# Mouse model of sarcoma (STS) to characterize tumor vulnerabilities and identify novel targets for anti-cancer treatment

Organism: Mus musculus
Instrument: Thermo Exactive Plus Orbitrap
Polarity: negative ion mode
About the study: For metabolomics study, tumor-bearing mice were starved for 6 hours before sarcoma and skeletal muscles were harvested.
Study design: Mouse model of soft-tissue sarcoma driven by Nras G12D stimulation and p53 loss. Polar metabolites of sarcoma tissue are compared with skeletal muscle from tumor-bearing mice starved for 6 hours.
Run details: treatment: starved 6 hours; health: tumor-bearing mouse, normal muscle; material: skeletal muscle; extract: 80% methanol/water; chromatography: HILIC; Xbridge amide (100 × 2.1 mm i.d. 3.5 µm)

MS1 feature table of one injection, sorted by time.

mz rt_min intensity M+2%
116.960 8.89 1.9e5 -
192.018 8.89 1.3e5 -
236.919 8.89 1.3e5 -
150.947 8.89 1.1e5 -
256.938 8.89 6.9e4 -
134.926 8.89 5.9e4 -
376.945 8.89 4.1e4 -
126.905 8.89 3.1e4 -
246.063 8.89 2.1e4 -
278.929 8.91 3.4e5 -
376.907 8.91 2.7e5 -
196.926 8.91 2.4e5 -
432.816 8.91 2.3e5 -
232.903 8.91 2.1e5 -
328.891 8.91 1.7e5 -
394.860 8.91 1.5e5 -
280.888 8.91 1.4e5 -
230.914 8.91 1.3e5 -
296.883 8.91 1.2e5 -
384.997 8.91 8.7e4 -
289.996 8.91 8.6e4 -
370.947 8.91 7.7e4 -
196.983 8.91 7.4e4 -
314.906 8.91 6.0e4 -
127.001 8.91 5.9e4 -
196.945 8.91 5.0e4 -
272.970 8.91 4.4e4 -
463.979 8.91 4.3e4 -
357.000 8.91 4.2e4 -
264.961 8.91 3.8e4 -
224.166 8.91 3.8e4 -
297.905 8.91 3.6e4 -
354.915 8.91 3.6e4 -
143.021 8.91 2.7e4 -
265.075 8.91 1.9e4 -
141.023 8.91 1.9e4 -
352.868 8.93 2.0e5 -
450.845 8.93 1.8e5 -
474.884 8.93 1.5e5 -
378.865 8.93 1.5e5 -
530.792 8.93 1.5e5 -
628.772 8.93 1.2e5 -
137.996 8.93 1.0e5 -
492.837 8.93 9.6e4 -
290.935 8.93 7.8e4 -
337.092 8.93 6.7e4 -
466.813 8.93 6.4e4 -
550.818 8.93 5.8e4 -
213.961 8.93 4.1e4 -
387.973 8.93 4.0e4 -
301.000 8.93 3.9e4 -
240.992 8.93 3.3e4 -
526.833 8.95 3.3e5 47
491.861 8.95 2.2e5 -
394.896 8.95 2.0e5 -
572.861 8.95 1.9e5 -
299.003 8.95 1.9e5 -
314.980 8.95 1.7e5 -
492.873 8.95 1.4e5 -
826.726 8.95 1.3e5 -
574.820 8.95 1.2e5 -
412.958 8.95 1.1e5 -
292.924 8.95 1.0e5 -
728.748 8.95 9.8e4 -
492.912 8.95 9.3e4 -
588.892 8.95 9.0e4 -
746.778 8.95 8.7e4 -
466.874 8.95 7.2e4 -
564.791 8.95 7.0e4 -
672.839 8.95 6.8e4 -
494.871 8.95 6.4e4 -
313.936 8.95 6.4e4 -
491.918 8.95 2.8e4 -
840.761 8.97 3.5e5 -
589.839 8.97 3.3e5 -
240.952 8.97 2.6e5 -
744.781 8.97 2.3e5 -
938.735 8.97 2.0e5 -
940.739 8.97 1.8e5 -
672.797 8.97 1.8e5 -
430.855 8.97 1.7e5 -
624.813 8.97 1.7e5 -
534.923 8.97 1.4e5 -
922.704 8.97 1.3e5 -
144.973 8.97 1.3e5 -
715.798 8.97 1.3e5 -
390.900 8.97 1.2e5 -
770.777 8.97 1.1e5 -
866.797 8.97 1.1e5 -
806.757 8.97 1.0e5 -
924.703 8.97 1.0e5 -
714.798 8.97 9.3e4 -
674.799 8.97 9.1e4 -
724.790 8.97 8.5e4 -
706.783 8.97 8.2e4 -
626.812 8.97 8.1e4 -
814.773 8.97 7.7e4 -
772.776 8.97 7.6e4 -
658.792 8.97 7.1e4 -
760.748 8.97 6.3e4 -
533.928 8.97 6.3e4 -
657.792 8.97 6.2e4 -
586.865 8.97 5.9e4 -
813.774 8.97 5.6e4 -
846.760 8.97 5.5e4 -
554.876 8.97 5.5e4 -
398.893 8.97 5.2e4 -
972.695 8.97 5.1e4 -
592.934 8.97 4.7e4 -
854.252 8.97 4.5e4 -
146.025 8.97 4.4e4 -
239.998 8.97 4.3e4 -
966.774 8.97 4.2e4 -
843.761 8.97 4.1e4 -
680.806 8.97 2.0e4 -
630.905 8.99 3.0e5 -
510.884 8.99 3.0e5 -
650.855 8.99 2.6e5 -
787.796 8.99 2.3e5 -
854.749 8.99 2.1e5 39
902.738 8.99 1.1e5 -
730.880 8.99 8.6e4 -
964.774 8.99 8.4e4 -
780.824 8.99 7.4e4 -
933.259 8.99 6.7e4 -
202.939 8.99 6.3e4 -
960.781 8.99 6.3e4 -
900.797 8.99 6.1e4 -
828.859 8.99 6.0e4 -
868.796 8.99 5.9e4 -
608.911 8.99 5.7e4 -
830.818 8.99 5.3e4 -
608.838 8.99 2.1e4 -
886.766 9.00 3.1e5 -
690.815 9.00 3.1e5 -
885.773 9.00 2.5e5 -
834.779 9.00 2.2e5 -
704.843 9.00 2.1e5 -
833.781 9.00 1.8e5 -
494.957 9.00 1.3e5 33
802.820 9.00 1.2e5 -
912.790 9.00 1.1e5 -
911.792 9.00 1.1e5 -
737.303 9.00 1.0e5 -
736.304 9.00 1.0e5 -
828.819 9.00 9.7e4 -
868.754 9.00 7.7e4 -
649.859 9.00 7.5e4 -
855.250 9.00 7.2e4 -
687.317 9.00 7.1e4 -
112.732 9.00 6.8e4 -
858.725 9.00 6.8e4 -
770.818 9.00 5.8e4 -
702.846 9.00 5.8e4 -
892.824 9.00 5.5e4 -
876.762 9.00 5.2e4 -
429.861 9.00 4.6e4 -
928.796 9.00 4.6e4 -
536.862 9.00 3.4e4 -
736.801 9.02 3.2e5 25
632.863 9.02 3.1e5 40
735.803 9.02 3.0e5 -
788.792 9.02 2.9e5 -
984.744 9.02 2.8e5 -
846.834 9.02 2.7e5 -
932.758 9.02 2.1e5 32
903.736 9.02 2.1e5 48
509.889 9.02 2.0e5 -
156.980 9.02 1.9e5 -
728.882 9.02 1.8e5 -
805.758 9.02 1.8e5 -
944.812 9.02 1.7e5 -
952.724 9.02 1.7e5 47
853.751 9.02 1.6e5 -
730.841 9.02 1.4e5 -
157.055 9.02 1.4e5 -
632.903 9.02 1.3e5 -
764.788 9.02 1.3e5 -
786.293 9.02 1.2e5 -
931.758 9.02 1.1e5 -
826.860 9.02 9.9e4 -
962.780 9.02 9.4e4 -
785.294 9.02 8.9e4 -
706.841 9.02 8.3e4 -
576.818 9.02 8.2e4 -
825.729 9.02 6.8e4 -
926.797 9.02 6.5e4 -
966.732 9.02 6.3e4 -
807.259 9.02 5.9e4 -
667.807 9.02 5.4e4 -
496.870 9.02 5.3e4 -
952.231 9.02 5.0e4 -
802.782 9.02 4.6e4 -
398.978 9.02 4.6e4 -
716.299 9.02 4.0e4 -
108.975 9.02 4.0e4 -
902.794 9.02 4.0e4 -
950.744 9.02 2.5e4 -
768.819 9.04 1.3e5 -
804.760 9.04 1.3e5 -
156.978 9.04 1.1e5 -
450.896 9.04 1.1e5 -
951.728 9.04 1.0e5 -
352.916 9.04 9.0e4 -
258.964 9.04 8.9e4 -
884.271 9.04 8.9e4 -
763.788 9.04 8.3e4 -
820.767 9.04 8.2e4 -
732.840 9.04 8.2e4 -
883.273 9.04 7.7e4 -
968.728 9.04 6.6e4 -
934.256 9.04 6.4e4 -
856.246 9.04 6.3e4 -
357.945 9.04 6.2e4 -
682.847 9.04 5.8e4 -
662.768 9.04 5.7e4 -
896.731 9.04 4.7e4 -
637.825 9.04 2.3e4 -
842.760 9.06 2.2e5 -
592.832 9.06 2.0e5 -
411.913 9.06 1.8e5 -
605.870 9.06 1.7e5 -
157.013 9.06 1.5e5 -
584.867 9.06 1.4e5 -
156.925 9.06 1.2e5 -
156.971 9.06 1.1e5 -
665.808 9.06 9.8e4 -
904.238 9.06 9.0e4 -
804.818 9.06 8.8e4 -
961.781 9.06 7.8e4 -
844.758 9.06 7.7e4 -
652.853 9.06 7.1e4 -
159.998 9.06 6.6e4 -
648.801 9.06 6.3e4 -
942.735 9.06 5.7e4 -
863.763 9.06 5.6e4 -
862.764 9.06 5.2e4 -
955.223 9.06 5.0e4 -
745.783 9.06 4.9e4 -
805.261 9.06 4.7e4 -
888.747 9.06 4.1e4 -
254.950 9.06 3.5e4 -
412.907 9.08 2.1e5 -
396.980 9.08 1.7e5 -
670.839 9.08 1.6e5 -
591.837 9.08 1.5e5 -
564.852 9.08 1.5e5 -
755.772 9.08 1.2e5 -
756.770 9.08 1.2e5 37
722.791 9.08 1.1e5 -
707.782 9.08 9.8e4 -
666.807 9.08 9.4e4 -
314.931 9.08 9.2e4 -
953.225 9.08 8.5e4 -
566.850 9.08 6.5e4 -
716.797 9.08 6.4e4 -
806.260 9.08 6.4e4 -
396.894 9.08 5.8e4 -
143.979 9.08 5.8e4 -
610.861 9.08 5.7e4 -
906.731 9.08 5.5e4 -
242.951 9.08 5.4e4 -
354.925 9.10 2.7e5 20
923.705 9.10 7.2e4 -
566.789 9.10 4.0e4 -
227.202 9.10 3.3e4 -
622.825 9.10 3.1e4 -
548.821 9.12 2.6e5 -
646.803 9.12 2.4e5 -
824.726 9.12 1.9e5 -
296.919 9.12 1.4e5 -
486.889 9.12 1.4e5 -
160.968 9.12 1.3e5 -
157.005 9.12 1.0e5 -
494.854 9.12 1.0e5 -
116.978 9.12 9.8e4 -
510.935 9.12 9.8e4 -
493.859 9.12 7.1e4 -
159.973 9.12 5.5e4 -
298.917 9.12 4.2e4 -
874.716 9.12 3.8e4 -
664.767 9.12 3.2e4 -
129.092 9.12 3.2e4 -
256.948 9.14 1.8e5 -
726.750 9.14 1.7e5 53
214.956 9.14 1.2e5 -
396.876 9.14 8.9e4 -
592.812 9.14 6.1e4 -
390.912 9.14 4.8e4 -
376.945 9.14 4.2e4 -
808.753 9.14 4.1e4 -
547.827 9.14 3.8e4 -
331.884 9.14 2.9e4 -
747.782 9.14 2.7e4 -
221.985 9.14 2.2e4 -
156.985 9.16 3.3e5 -
298.899 9.16 6.4e4 -
690.789 9.16 6.1e4 -
468.924 9.16 4.7e4 -
301.000 9.16 4.7e4 -
463.978 9.16 3.8e4 -
488.887 9.16 3.5e4 -
388.912 9.18 2.2e5 -
628.772 9.18 1.6e5 43
590.814 9.18 1.2e5 -
476.842 9.18 9.5e4 -
426.868 9.18 8.6e4 -
466.814 9.18 6.3e4 -
550.818 9.18 5.4e4 -
187.002 9.18 5.1e4 -
387.973 9.18 4.5e4 -
656.211 9.18 4.1e4 -
452.842 9.18 3.8e4 -
133.014 9.18 3.3e4 -
228.039 9.18 3.2e4 -
434.831 9.18 3.1e4 -
478.840 9.18 2.9e4 -
468.811 9.18 2.6e4 -
414.841 9.18 2.6e4 -
532.809 9.18 2.1e4 -
432.816 9.20 2.6e5 -
328.891 9.20 1.7e5 -
530.792 9.20 1.7e5 -
378.865 9.20 1.6e5 -
254.891 9.20 1.5e5 -
232.903 9.20 1.4e5 -
225.099 9.20 1.4e5 -
280.888 9.20 1.4e5 -
394.860 9.20 1.4e5 -
160.949 9.20 1.2e5 -
252.039 9.20 1.1e5 -
492.837 9.20 1.1e5 -
218.006 9.20 1.0e5 -
434.814 9.20 1.0e5 -
370.947 9.20 8.4e4 -
290.935 9.20 7.7e4 -
289.995 9.20 7.5e4 -
192.018 9.20 7.0e4 -
214.937 9.20 6.9e4 -
532.790 9.20 6.5e4 -
337.092 9.20 6.0e4 -
288.869 9.20 5.8e4 -
524.844 9.20 5.7e4 -
216.994 9.20 5.1e4 -
368.836 9.20 4.7e4 -
256.992 9.20 4.7e4 -
380.863 9.20 4.5e4 -
494.835 9.20 4.4e4 -
264.961 9.20 3.9e4 -
396.858 9.20 3.8e4 -
115.984 9.20 3.1e4 -
282.886 9.20 3.0e4 -
144.954 9.20 2.8e4 -
191.020 9.20 2.5e4 -
246.063 9.20 2.4e4 -
193.957 9.20 2.4e4 -
532.771 9.20 2.3e4 -
203.030 9.20 2.3e4 -
234.901 9.20 1.9e4 -
196.926 9.22 2.1e5 -
238.859 9.22 1.4e5 -
116.960 9.22 1.2e5 -
230.914 9.22 1.2e5 -
296.883 9.22 1.1e5 -
336.837 9.22 1.0e5 -
292.828 9.22 9.4e4 -
390.805 9.22 6.9e4 -
354.969 9.22 6.1e4 -
336.854 9.22 6.1e4 -
272.970 9.22 5.6e4 -
150.947 9.22 5.4e4 -
488.782 9.22 4.8e4 -
224.166 9.22 4.4e4 -
452.947 9.22 4.1e4 -
354.915 9.22 3.5e4 -
198.924 9.22 3.4e4 -
330.888 9.22 3.4e4 -
271.105 9.22 3.0e4 -
300.005 9.22 2.8e4 -
313.105 9.22 2.4e4 -
160.015 9.22 2.3e4 -
187.010 9.22 1.7e4 -
490.915 9.24 2.9e5 -
220.887 9.24 2.8e5 -
134.047 9.24 2.6e5 -
432.873 9.24 2.1e5 -
318.865 9.24 1.8e5 -
378.905 9.24 1.6e5 -
394.935 9.24 1.4e5 -
416.842 9.24 1.3e5 -
530.849 9.24 1.2e5 -
476.882 9.24 1.0e5 -
514.819 9.24 8.4e4 -
574.859 9.24 8.4e4 -
346.056 9.24 6.7e4 -
628.829 9.24 6.4e4 -
140.012 9.24 5.4e4 -
256.939 9.24 3.9e4 -
220.996 9.24 3.9e4 -
161.013 9.24 3.4e4 -
